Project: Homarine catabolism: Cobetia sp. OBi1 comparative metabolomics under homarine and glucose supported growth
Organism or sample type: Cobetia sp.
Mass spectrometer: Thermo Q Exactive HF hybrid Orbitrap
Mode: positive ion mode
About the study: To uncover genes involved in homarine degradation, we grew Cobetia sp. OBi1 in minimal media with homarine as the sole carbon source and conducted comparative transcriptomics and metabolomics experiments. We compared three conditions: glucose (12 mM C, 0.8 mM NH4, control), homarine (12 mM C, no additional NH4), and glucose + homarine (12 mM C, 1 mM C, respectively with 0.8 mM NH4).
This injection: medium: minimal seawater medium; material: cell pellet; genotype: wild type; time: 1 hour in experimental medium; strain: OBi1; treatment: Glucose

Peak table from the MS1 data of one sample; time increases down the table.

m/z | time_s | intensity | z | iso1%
420.332 | 288 | 3.3e4 | - | -
485.180 | 288 | 1.9e4 | - | -
136.179 | 288 | 1.5e4 | - | -
403.026 | 288 | 1.1e4 | - | -
128.143 | 288 | 1.0e4 | - | -
107.045 | 288 | 9.8e3 | - | -
177.088 | 289 | 7.0e4 | - | -
60.058 | 289 | 4.0e4 | - | -
198.124 | 289 | 1.8e4 | - | -
207.113 | 289 | 1.7e4 | - | -
235.081 | 289 | 1.7e4 | - | -
135.944 | 289 | 1.6e4 | - | -
473.397 | 289 | 1.3e4 | - | -
128.107 | 289 | 1.2e4 | - | -
371.326 | 289 | 1.2e4 | - | -
384.358 | 289 | 1.2e4 | - | -
82.066 | 289 | 1.0e4 | - | -
75.056 | 290 | 5.1e4 | - | -
653.139 | 290 | 2.2e4 | - | -
359.966 | 290 | 1.3e4 | - | -
78.956 | 290 | 9.5e3 | - | -
136.475 | 291 | 3.0e4 | - | -
349.144 | 291 | 2.0e4 | - | -
168.093 | 291 | 1.9e4 | - | -
140.143 | 291 | 1.6e4 | - | -
321.166 | 291 | 1.5e4 | - | -
189.020 | 291 | 1.5e4 | - | -
428.276 | 291 | 1.4e4 | - | -
65.027 | 291 | 1.1e4 | - | -
119.073 | 291 | 1.0e4 | - | -
84.058 | 292 | 7.0e4 | - | -
109.051 | 292 | 4.7e4 | - | -
135.650 | 292 | 3.0e4 | - | -
190.086 | 292 | 2.1e4 | - | -
241.008 | 292 | 1.5e4 | - | -
86.084 | 292 | 1.0e4 | - | -
421.139 | 292 | 1.0e4 | - | -
117.111 | 292 | 9.3e3 | - | -
121.078 | 293 | 1.2e4 | - | -
158.044 | 293 | 1.2e4 | - | -
67.030 | 293 | 9.1e3 | - | -
315.166 | 294 | 1.4e4 | - | -
231.251 | 294 | 1.4e4 | - | -
482.405 | 294 | 1.2e4 | - | -
140.011 | 294 | 1.0e4 | - | -
347.150 | 294 | 4.2e4 | - | -
149.060 | 294 | 3.4e4 | - | -
387.046 | 294 | 1.3e4 | - | -
251.223 | 294 | 1.0e4 | - | -
658.124 | 294 | 1.0e4 | - | -
124.112 | 294 | 9.6e3 | - | -
210.050 | 295 | 5.4e4 | - | -
91.055 | 295 | 4.3e4 | - | -
239.010 | 295 | 3.3e4 | - | -
444.095 | 295 | 2.6e4 | - | -
206.040 | 295 | 1.6e4 | - | -
127.125 | 295 | 1.5e4 | - | -
137.107 | 295 | 1.4e4 | - | -
245.096 | 295 | 1.2e4 | - | -
354.940 | 295 | 1.2e4 | - | -
123.940 | 295 | 8.0e3 | - | -
95.050 | 296 | 1.1e4 | - | -
391.027 | 297 | 1.8e4 | - | -
255.098 | 297 | 1.1e4 | - | -
139.098 | 298 | 8.8e4 | - | -
131.049 | 298 | 3.0e4 | - | -
436.085 | 298 | 1.8e4 | - | -
339.920 | 298 | 1.5e4 | - | -
102.047 | 298 | 1.5e4 | - | -
148.076 | 298 | 1.3e4 | - | -
107.071 | 298 | 1.1e4 | - | -
473.111 | 298 | 1.1e4 | - | -
234.918 | 298 | 9.5e3 | - | -
304.285 | 298 | 9.0e3 | - | -
107.049 | 299 | 4.1e4 | - | -
145.084 | 299 | 1.5e4 | - | -
148.060 | 299 | 1.2e4 | - | -
150.027 | 299 | 1.1e4 | - | -
105.070 | 299 | 1.1e4 | - | -
384.403 | 299 | 1.0e4 | - | -
123.100 | 299 | 9.5e3 | - | -
93.070 | 299 | 9.1e3 | - | -
226.211 | 299 | 8.5e3 | - | -
521.097 | 300 | 3.4e4 | - | -
416.067 | 300 | 3.3e4 | - | -
117.066 | 300 | 1.1e4 | - | -
332.186 | 300 | 1.0e4 | - | -
107.045 | 300 | 9.9e3 | - | -
178.986 | 300 | 9.8e3 | - | -
199.049 | 300 | 8.2e3 | - | -
169.097 | 300 | 8.1e3 | - | -
128.131 | 301 | 6.3e4 | - | -
279.095 | 301 | 2.1e4 | - | -
154.086 | 301 | 1.2e4 | - | -
142.086 | 301 | 1.1e4 | - | -
362.217 | 301 | 9.5e3 | - | -
279.019 | 301 | 8.9e3 | - | -
123.080 | 302 | 1.8e4 | - | -
132.965 | 302 | 8.0e3 | - | -
129.066 | 303 | 3.0e4 | - | -
244.064 | 303 | 1.5e4 | - | -
258.117 | 304 | 3.7e4 | - | -
339.345 | 304 | 1.4e4 | - | -
262.238 | 304 | 1.2e4 | - | -
447.347 | 304 | 1.1e4 | - | -
139.018 | 304 | 8.1e3 | - | -
218.211 | 304 | 8.1e3 | - | -
721.506 | 305 | 8.6e3 | - | -
145.097 | 306 | 1.4e4 | - | -
123.080 | 307 | 1.3e4 | - | -
150.091 | 307 | 1.1e4 | - | -
663.453 | 307 | 8.2e3 | - | -
350.326 | 307 | 7.7e3 | - | -
96.056 | 308 | 4.7e4 | - | -
106.065 | 308 | 2.0e4 | - | -
85.051 | 308 | 1.4e4 | - | -
128.143 | 308 | 1.1e4 | - | -
220.169 | 308 | 1.0e4 | - | -
210.058 | 308 | 9.7e3 | - | -
112.062 | 309 | 8.1e4 | - | -
120.056 | 309 | 2.5e4 | - | -
148.112 | 309 | 1.3e4 | - | -
139.988 | 309 | 1.0e4 | - | -
108.045 | 309 | 9.7e3 | - | -
99.100 | 309 | 9.0e3 | - | -
424.363 | 309 | 8.1e3 | - | -
100.051 | 309 | 8.1e3 | - | -
143.083 | 310 | 8.1e4 | - | -
342.107 | 310 | 2.2e4 | - | -
134.096 | 310 | 1.7e4 | - | -
105.070 | 310 | 1.0e4 | - | -
183.149 | 310 | 9.4e3 | - | -
337.047 | 310 | 9.0e3 | - | -
70.041 | 310 | 8.4e3 | - | -
377.004 | 310 | 8.3e3 | - | -
461.124 | 310 | 8.0e3 | - | -
469.938 | 311 | 8.8e3 | - | -
116.071 | 312 | 1.5e4 | - | -
193.002 | 312 | 1.5e4 | - | -
109.101 | 312 | 1.2e4 | - | -
150.128 | 312 | 1.1e4 | - | -
124.039 | 312 | 9.7e3 | - | -
112.112 | 313 | 1.0e4 | - | -
85.040 | 313 | 9.0e3 | - | -
78.956 | 313 | 8.5e3 | - | -
226.053 | 313 | 8.4e3 | - | -
160.097 | 314 | 8.7e3 | - | -
101.108 | 315 | 1.8e4 | - | -
126.091 | 315 | 1.2e4 | - | -
336.326 | 315 | 8.9e3 | - | -
139.095 | 315 | 8.7e3 | - | -
371.326 | 315 | 7.9e3 | - | -
473.264 | 315 | 7.9e3 | - | -
330.264 | 315 | 7.7e3 | - | -
178.986 | 316 | 1.1e4 | - | -
135.047 | 316 | 1.1e4 | - | -
203.103 | 316 | 8.6e3 | - | -
157.170 | 317 | 1.1e4 | - | -
468.389 | 317 | 1.1e4 | - | -
147.080 | 317 | 1.1e4 | - | -
312.228 | 317 | 1.0e4 | - | -
181.014 | 317 | 1.0e4 | - | -
115.076 | 317 | 9.8e3 | - | -
174.185 | 317 | 8.1e3 | - | -
98.091 | 318 | 8.0e4 | - | -
257.153 | 318 | 1.6e4 | - | -
113.046 | 318 | 1.3e4 | - | -
136.994 | 318 | 1.0e4 | - | -
251.985 | 318 | 7.8e3 | - | -
146.118 | 319 | 2.0e4 | - | -
475.297 | 319 | 1.4e4 | - | -
428.276 | 319 | 1.3e4 | - | -
213.094 | 319 | 9.9e3 | - | -
482.405 | 319 | 9.4e3 | - | -
92.071 | 319 | 8.0e3 | - | -
152.071 | 320 | 1.2e4 | - | -
218.211 | 320 | 7.9e3 | - | -
318.028 | 321 | 1.1e4 | - | -
128.107 | 321 | 1.1e4 | - | -
721.506 | 321 | 1.0e4 | - | -
195.088 | 322 | 1.2e4 | - | -
200.237 | 322 | 1.0e4 | - | -
215.088 | 322 | 9.9e3 | - | -
443.031 | 322 | 9.6e3 | - | -
170.060 | 323 | 3.1e4 | - | -
339.088 | 323 | 1.2e4 | - | -
111.081 | 323 | 1.1e4 | - | -
82.066 | 323 | 9.8e3 | - | -
166.072 | 324 | 2.6e4 | - | -
288.943 | 324 | 1.4e4 | - | -
399.972 | 324 | 1.3e4 | - | -
403.025 | 324 | 1.3e4 | - | -
358.201 | 325 | 2.9e4 | - | -
276.128 | 325 | 2.2e4 | - | -
439.101 | 325 | 1.8e4 | - | -
84.045 | 325 | 1.2e4 | - | -
310.044 | 325 | 1.2e4 | - | -
448.364 | 325 | 1.1e4 | - | -
423.183 | 325 | 1.1e4 | - | -
94.053 | 326 | 1.6e4 | - | -
